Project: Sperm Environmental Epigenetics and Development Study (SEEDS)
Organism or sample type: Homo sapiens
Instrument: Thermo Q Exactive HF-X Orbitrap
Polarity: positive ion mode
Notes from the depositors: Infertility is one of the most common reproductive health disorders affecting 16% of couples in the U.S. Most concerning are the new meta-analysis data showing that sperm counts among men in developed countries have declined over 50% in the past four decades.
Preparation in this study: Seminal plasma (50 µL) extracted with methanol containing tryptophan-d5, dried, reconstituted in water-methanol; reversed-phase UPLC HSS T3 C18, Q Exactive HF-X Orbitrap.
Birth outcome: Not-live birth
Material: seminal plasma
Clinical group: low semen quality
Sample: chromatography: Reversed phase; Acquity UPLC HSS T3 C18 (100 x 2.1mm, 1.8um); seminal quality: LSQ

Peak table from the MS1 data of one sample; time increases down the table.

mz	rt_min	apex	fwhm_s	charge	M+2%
282.1911	1.90	3.1e6	4	-	-
75.0315	1.92	1.3e6	5	-	-
70.0653	1.92	7.7e5	12	-	-
133.0991	1.94	1.5e7	6	1	-
263.1965	1.94	8.7e6	9	-	-
87.0936	1.94	2.9e6	7	-	-
317.1158	1.94	2.0e6	10	-	-
432.2382	1.94	1.8e6	6	-	-
73.0285	1.94	1.4e6	6	-	-
301.1435	1.94	1.0e6	6	-	-
104.1071	1.95	1.6e7	9	-	-
176.0659	1.95	5.4e6	7	1	-
216.0544	1.95	2.0e6	10	-	-
285.1784	1.95	1.6e6	6	-	-
232.0268	1.95	1.5e6	9	-	-
339.0977	1.95	8.4e5	6	-	-
675.3315	1.95	8.0e5	9	-	-
319.1541	1.95	5.6e5	6	-	-
158.1177	1.95	5.4e5	28	-	-
199.0827	1.95	3.5e5	33	-	-
203.0527	1.97	1.6e6	29	-	-
316.1368	1.97	1.2e6	10	-	-
365.2758	1.97	1.0e6	9	-	-
441.4389	1.97	3.7e5	28	-	-
103.0755	1.99	5.9e5	82	-	-
231.0976	2.02	2.1e6	7	-	-
230.1136	2.02	1.8e6	7	-	-
488.2354	2.02	1.4e6	10	-	-
434.2017	2.02	1.4e6	10	2	-
158.0813	2.02	5.4e5	6	-	-
365.1287	2.02	3.7e5	6	-	-
171.0629	2.02	3.4e5	7	-	-
204.9795	2.04	1.5e7	6	-	-
189.0072	2.04	1.3e7	6	-	-
87.0441	2.04	1.3e7	6	-	-
73.0649	2.04	1.1e7	7	-	-
149.0187	2.04	1.1e7	4	-	-
105.0548	2.04	1.0e7	6	-	-
207.0177	2.04	3.6e6	6	-	-
119.0705	2.04	3.3e6	4	-	-
259.0925	2.04	2.8e6	7	1	-
329.1637	2.04	2.3e6	7	2	-
203.9717	2.04	2.2e6	4	-	-
221.9823	2.04	1.9e6	6	-	-
179.0228	2.04	1.1e6	7	-	-
281.0745	2.04	1.1e6	7	-	-
199.0082	2.04	7.5e5	6	-	-
357.1426	2.04	6.5e5	7	-	-
314.1234	2.04	5.5e5	9	-	-
143.0022	2.04	5.2e5	27	-	-
193.9874	2.04	5.1e5	6	-	-
238.4308	2.04	5.0e5	6	-	-
208.0030	2.04	4.1e5	7	-	-
118.1228	2.06	1.3e7	9	-	-
329.1456	2.06	9.0e5	9	-	-
85.0887	2.06	6.9e5	80	-	-
216.1288	2.06	4.8e5	6	-	-
145.0497	2.09	1.6e7	4	1	2
266.6399	2.09	3.4e6	6	2	-
86.0601	2.09	3.4e6	6	-	-
136.0759	2.09	1.7e6	22	-	-
257.6346	2.09	6.4e5	6	-	-
167.0316	2.11	1.7e7	6	-	-
99.0442	2.11	4.3e6	6	-	-
127.0391	2.11	4.3e6	12	1	-
140.0684	2.11	3.2e6	15	-	-
258.1336	2.11	2.7e6	11	1	-
129.0184	2.11	1.9e6	55	-	-
108.9584	2.11	1.7e6	39	-	-
115.0389	2.11	1.3e6	10	-	-
229.0020	2.11	1.3e6	6	-	-
130.9820	2.11	1.1e6	15	-	-
134.9579	2.11	6.9e5	27	-	-
138.9916	2.11	6.5e5	27	-	-
88.9526	2.11	4.4e5	81	-	-
140.9492	2.11	4.1e5	29	-	-
135.0030	2.11	4.1e5	45	-	-
125.0028	2.11	3.5e5	36	-	-
102.9704	2.14	1.7e7	6	-	-
136.9533	2.14	1.3e7	18	-	-
120.9810	2.14	1.2e7	8	-	-
84.9598	2.14	9.6e6	13	-	-
118.9428	2.14	8.0e6	13	-	-
149.9612	2.14	7.5e6	14	1	-
91.0391	2.14	5.3e6	27	-	-
148.9760	2.14	2.8e6	74	-	-
123.9456	2.14	1.2e6	33	-	-
125.9612	2.14	1.0e6	36	-	-
97.0077	2.14	8.4e5	34	-	-
186.1490	2.14	8.2e5	6	-	-
183.0266	2.14	8.1e5	8	-	-
146.1654	2.14	7.0e5	80	-	-
116.9664	2.14	4.6e5	28	-	-
147.9573	2.14	4.3e5	29	-	-
175.0239	2.14	3.4e5	49	-	-
294.1547	2.17	1.7e7	11	1	-
193.0683	2.17	6.4e6	6	-	-
90.9478	2.17	4.7e6	46	-	-
101.0962	2.17	2.7e6	63	-	-
130.9654	2.17	1.7e6	107	-	-
174.9915	2.17	1.3e6	71	-	-
138.9538	2.17	9.9e5	42	-	-
147.0290	2.17	7.6e5	54	-	-
113.0191	2.17	7.2e5	85	-	-
139.9768	2.17	5.9e5	79	-	-
138.0550	2.17	5.9e5	15	-	-
337.4932	2.17	4.6e5	6	-	-
174.1365	2.17	4.4e5	83	-	-
124.9739	2.17	3.8e5	51	-	-
73.0649	2.19	1.3e7	27	-	-
132.9584	2.19	1.2e7	17	-	-
85.0285	2.19	8.1e6	5	1	-
240.1207	2.19	3.9e6	6	-	-
144.9977	2.19	3.2e6	67	-	-
167.9717	2.19	2.9e6	38	-	-
98.9843	2.19	2.9e6	66	-	-
172.9926	2.19	2.6e6	36	-	-
220.1430	2.19	2.5e6	6	-	-
159.0654	2.19	2.1e6	6	-	-
177.9563	2.19	2.1e6	33	-	-
191.9721	2.19	1.9e6	208	-	-
144.1021	2.19	1.4e6	9	-	-
220.1455	2.19	1.3e6	6	-	-
227.9384	2.19	1.2e6	60	-	-
219.1360	2.19	1.1e6	6	-	-
146.9377	2.19	1.0e6	36	-	-
161.9729	2.19	9.0e5	50	-	-
157.0473	2.19	8.7e5	8	-	-
105.9349	2.19	8.5e5	39	-	-
185.0423	2.19	7.9e5	20	-	-
107.9506	2.19	7.9e5	36	-	-
193.0022	2.19	6.8e5	56	-	-
129.0547	2.19	6.0e5	11	-	-
181.0467	2.19	5.6e5	14	-	-
163.0603	2.19	5.4e5	81	-	-
113.0580	2.19	5.3e5	6	-	-
200.6679	2.19	5.2e5	12	-	-
163.9404	2.19	5.0e5	17	-	-
158.9769	2.19	4.9e5	24	-	-
147.9659	2.19	4.4e5	48	-	-
300.0612	2.19	4.3e5	69	-	-
222.9749	2.19	4.1e5	29	-	-
191.0003	2.19	4.1e5	14	-	-
120.9432	2.19	3.4e5	42	-	-
301.0586	2.19	3.4e5	48	-	-
129.0660	2.22	3.2e6	6	-	-
164.9483	2.22	2.2e6	30	-	-
135.9455	2.22	1.3e6	27	-	-
89.0598	2.22	9.8e5	100	-	-
153.9561	2.22	8.4e5	30	-	-
105.0034	2.22	8.0e5	49	-	-
213.9228	2.22	6.5e5	22	-	-
239.0832	2.22	5.8e5	6	-	-
116.9474	2.22	5.1e5	30	-	-
106.9632	2.22	4.9e5	46	-	-
154.9820	2.22	4.6e5	35	-	-
121.9663	2.22	4.1e5	80	-	-
166.9866	2.22	3.7e5	23	-	-
134.9870	2.22	3.4e5	24	-	-
100.9321	2.22	3.3e5	80	-	-
128.1072	2.22	3.3e5	80	-	-
350.1347	2.24	2.1e6	6	2	-
233.7590	2.24	1.7e6	6	-	-
661.3161	2.24	1.4e6	6	-	-
342.1523	2.24	1.2e6	6	-	-
358.1210	2.24	1.2e6	6	-	-
357.6170	2.24	9.6e5	6	-	-
82.7887	2.24	6.5e5	6	-	-
207.0178	2.27	3.1e6	8	-	-
149.0188	2.27	2.2e6	8	-	-
176.9846	2.27	1.9e6	205	-	-
235.9979	2.27	6.4e5	6	-	-
158.9742	2.27	5.6e5	8	-	-
183.1418	2.27	5.3e5	81	-	-
222.9902	2.27	4.1e5	6	-	-
189.0072	2.29	7.2e6	8	-	-
204.9796	2.29	6.0e6	8	-	-
127.0368	2.29	4.0e6	8	-	-
537.7451	2.29	1.7e6	6	2	-
201.0872	2.29	1.7e6	6	-	-
107.0524	2.29	4.0e5	6	-	-
189.9925	2.29	3.9e5	11	-	-
147.0766	2.29	3.8e5	27	-	-
221.0335	2.29	3.7e5	6	-	-
175.9769	2.29	3.4e5	26	-	-
116.9861	2.32	6.3e6	20	-	-
387.1512	2.32	3.1e6	8	-	-
409.1332	2.32	1.1e6	6	-	-
213.0527	2.32	8.9e5	6	-	-
96.0443	2.32	3.8e5	18	-	-
409.1903	2.35	1.2e6	5	-	-
167.0317	2.35	5.4e5	6	-	-
163.9768	2.37	1.1e7	19	-	-
134.1177	2.37	8.4e6	24	-	-
234.1337	2.37	4.4e5	15	-	-
150.9690	2.40	1.5e7	24	-	-
365.6594	2.40	6.0e6	8	2	-
141.0140	2.40	6.0e5	115	-	-
403.5304	2.40	5.2e5	5	-	-
418.1933	2.42	1.3e7	6	1	-
261.4295	2.42	2.9e6	7	3	-
258.1336	2.42	2.2e6	6	-	-
111.0234	2.42	1.7e6	84	-	-
399.6270	2.42	7.7e5	7	-	-
391.6406	2.42	7.6e5	7	-	-
210.1125	2.42	4.9e5	6	-	-
152.0708	2.42	4.8e5	65	-	-
399.1230	2.42	4.2e5	6	-	-
226.0686	2.42	3.8e5	31	-	-
392.1477	2.45	1.5e7	6	2	-
400.1301	2.45	8.3e6	6	2	-
387.1811	2.45	6.5e6	6	-	-
761.3069	2.45	6.0e6	6	1	-
276.7730	2.45	5.5e6	6	-	-
408.1163	2.45	5.0e6	6	-	-
387.4323	2.45	4.5e6	4	-	-
407.6124	2.45	2.6e6	6	-	-
383.6582	2.45	1.8e6	7	2	-
414.6560	2.45	1.7e6	4	-	-
372.1514	2.45	1.4e6	6	-	-
744.3281	2.45	1.4e6	6	-	-
403.1149	2.45	1.1e6	6	-	-
393.1356	2.45	9.6e5	6	-	-
171.0629	2.45	5.1e5	9	-	-
147.8180	2.45	4.4e5	76	-	-
113.0598	2.45	3.9e5	70	-	-
210.6522	2.47	6.8e6	6	2	-
420.2971	2.47	3.3e6	6	-	-
116.9860	2.50	1.0e7	10	-	-
338.1690	2.50	3.2e6	10	-	-
104.1071	2.52	1.6e7	74	-	-
86.0601	2.52	3.7e6	6	-	-
146.0813	2.52	3.5e6	4	-	-
303.1453	2.52	2.3e6	5	-	-
364.4910	2.52	2.0e6	6	-	-
178.9639	2.52	1.6e6	151	-	-
160.0758	2.52	4.0e5	62	-	-
267.1501	2.57	7.2e6	4	-	-
302.1347	2.57	1.6e6	9	-	-
260.1492	2.57	1.4e6	7	-	-
173.0923	2.57	3.6e5	10	-	-
154.0500	2.60	9.4e6	7	-	-
129.0660	2.60	8.0e5	6	-	-
113.0234	2.60	7.4e5	59	-	-
108.0445	2.60	5.2e5	16	-	-
96.0441	2.60	3.5e5	12	-	-
230.6784	2.62	1.3e6	6	-	-
412.1877	2.62	3.8e5	12	-	-
294.1547	2.65	1.5e7	19	1	-
276.1442	2.65	1.1e7	15	1	-
173.0786	2.65	9.9e6	7	-	-
230.1388	2.65	7.4e5	15	-	-
316.1367	2.65	5.7e5	15	-	-
138.9916	2.65	5.1e5	53	-	-
118.1227	2.67	1.9e7	32	-	-
150.9690	2.67	1.7e7	38	1	-
140.0684	2.67	5.5e6	16	1	-
154.0631	2.67	2.1e6	7	-	-
139.0183	2.67	7.5e5	126	-	-
221.2231	2.67	5.8e5	13	-	-
135.9819	2.67	4.5e5	135	-	-
105.0732	2.67	4.1e5	90	-	-
198.1126	2.67	4.1e5	6	-	-
229.0320	2.67	4.0e5	6	-	-
413.2665	2.67	3.4e5	47	-	-
152.1072	2.67	3.3e5	19	-	-
276.9867	2.70	3.8e5	77	-	-
96.0442	2.70	3.8e5	13	-	-
132.9584	2.72	1.8e7	24	-	-
73.0649	2.72	1.1e7	33	-	-
84.9598	2.72	1.1e7	24	-	-
276.7731	2.72	3.9e6	4	3	-
406.6736	2.72	3.3e6	4	-	-
386.6772	2.72	2.5e6	4	-	-
414.6561	2.72	2.1e6	4	-	-
127.0391	2.72	1.8e6	16	-	-
282.0973	2.72	1.7e6	4	-	-
422.6420	2.72	1.2e6	4	-	-
476.7093	2.72	4.3e5	24	-	-
148.0394	2.74	1.4e7	6	1	-
162.0527	2.74	2.7e6	4	-	-
138.0551	2.74	1.6e6	6	-	-
249.0540	2.74	1.2e6	4	-	-
178.6548	2.74	1.1e6	7	-	-
132.0421	2.74	1.0e6	4	-	-
115.0390	2.74	8.1e5	9	-	-
140.0706	2.74	5.7e5	12	-	-
194.1178	2.74	4.0e5	50	-	-
370.3177	2.77	1.0e7	6	1	-
137.0459	2.77	7.9e6	4	-	-
356.4206	2.77	2.0e6	6	-	-
158.1177	2.77	1.9e6	9	-	-
213.2074	2.77	1.2e6	6	-	-
177.1493	2.77	9.7e5	6	-	-
264.1442	2.77	6.9e5	10	-	-
246.1336	2.77	4.0e5	9	-	-
113.1075	2.79	3.3e5	79	-	-
547.2365	2.82	9.2e6	5	-	-
217.0504	2.82	2.2e6	8	-	-
155.0816	2.82	1.0e6	5	-	-
176.1283	2.82	4.4e5	32	-	-
145.0497	2.84	1.5e7	5	1	-
115.0391	2.84	5.7e6	6	-	-
266.6889	2.84	1.0e6	8	-	-
257.6835	2.84	3.5e5	8	-	-
178.0864	2.87	6.4e6	5	-	-
144.0657	2.87	2.9e6	6	-	-
260.1493	2.87	1.3e6	5	-	-
229.0020	2.87	8.7e5	8	-	-
166.0472	2.87	6.3e5	9	-	-
167.0316	2.87	5.5e5	5	-	-
132.1021	2.89	1.5e7	18	-	-
99.0441	2.89	2.9e6	8	-	-
139.0367	2.89	2.6e6	6	-	-
102.1278	2.89	1.3e6	45	-	-
154.9649	2.89	5.9e5	157	-	-
151.9723	2.89	4.0e5	76	-	-
84.9598	2.92	9.9e6	17	-	-
152.9694	2.92	1.6e6	192	-	-
171.0629	2.92	5.3e5	6	-	-
104.9635	2.95	5.3e6	174	-	-
181.9874	2.95	3.3e6	76	-	-
122.9741	2.95	2.0e6	79	-	-
148.0606	2.95	1.0e6	5	-	-
128.0456	2.95	8.0e5	6	-	-
153.0072	2.95	6.0e5	37	-	-
257.1132	2.97	1.2e7	6	1	-
120.0810	2.97	5.2e6	5	-	-
279.0952	2.97	3.1e6	6	-	-
412.4527	2.97	2.6e6	5	-	-
106.0500	2.97	7.6e5	78	-	-
290.1347	2.97	5.5e5	5	-	-
472.2295	2.97	4.7e5	14	-	-
175.0258	2.97	4.2e5	30	-	-
296.1529	3.00	1.3e6	8	-	-
200.6679	3.02	1.2e6	8	-	-
181.0723	3.02	8.8e5	8	-	-
136.0759	3.02	7.1e5	18	-	-
106.0265	3.02	6.6e5	79	-	-
134.9966	3.05	1.2e7	45	-	-
309.0977	3.05	6.6e6	6	-	-
101.0598	3.05	1.8e6	8	-	-
188.1283	3.05	1.5e6	9	-	-
233.0841	3.05	1.4e6	6	-	-
141.0524	3.05	1.3e6	6	-	-
119.0191	3.05	9.1e5	59	-	-
155.0680	3.05	8.4e5	6	-	-
164.9775	3.05	4.0e5	64	-	-
226.1677	3.05	3.8e5	9	-	-
185.6627	3.07	1.7e7	8	2	-
370.3177	3.07	6.3e6	6	1	-
149.0028	3.07	1.6e6	341	-	-
142.0864	3.07	1.4e6	6	-	-
308.1341	3.07	1.2e6	11	-	-
158.1178	3.07	1.1e6	11	-	-
148.0606	3.07	9.0e5	8	-	-
213.2075	3.07	7.4e5	8	-	-
177.1493	3.07	6.6e5	5	-	-
115.0390	3.07	5.9e5	8	-	-
127.0868	3.07	5.1e5	6	-	-
167.0133	3.07	4.8e5	77	-	-
181.0021	3.07	4.5e5	45	-	-
130.1592	3.07	4.5e5	81	-	-
137.9612	3.07	4.3e5	79	-	-
298.0861	3.07	3.8e5	75	-	-
238.0827	3.07	3.4e5	31	-	-
127.0368	3.10	2.2e6	6	-	-
161.0187	3.10	1.6e6	8	-	-
216.9795	3.10	7.2e5	42	-	-
139.0504	3.10	4.7e5	9	-	-
204.1232	3.15	1.7e6	6	-	-
266.6889	3.15	6.2e5	11	-	-
115.0390	3.15	5.5e5	8	-	-
157.9780	3.15	4.1e5	54	-	-
426.1972	3.15	3.8e5	9	-	-
154.9558	3.15	3.5e5	29	-	-
132.9584	3.17	1.8e7	12	1	-
163.9767	3.17	1.7e7	56	-	-
191.0736	3.17	1.7e7	5	-	-
134.9966	3.17	1.2e7	8	-	-
149.0266	3.17	3.2e6	5	-	-
250.0762	3.17	3.1e6	5	-	-
111.0110	3.17	1.7e6	5	-	-
129.0548	3.17	1.0e6	6	-	-
121.0078	3.17	7.8e5	208	-	-
168.0081	3.17	7.0e5	35	-	-
127.0504	3.17	6.8e5	8	-	-
175.0258	3.17	6.6e5	12	-	-
198.9851	3.17	4.7e5	64	-	-
159.9824	3.17	4.4e5	35	-	-
130.9819	3.17	4.1e5	6	-	-
205.0120	3.17	4.1e5	47	-	-
213.9591	3.17	3.7e5	48	-	-
96.0445	3.17	3.4e5	12	-	-
155.0680	3.20	1.0e7	6	-	-
174.1490	3.20	1.8e6	6	-	-
187.0082	3.20	1.6e6	188	-	-
159.0474	3.20	1.3e6	9	-	-
153.0072	3.20	7.1e5	20	-	-
169.0473	3.20	4.0e5	8	-	-
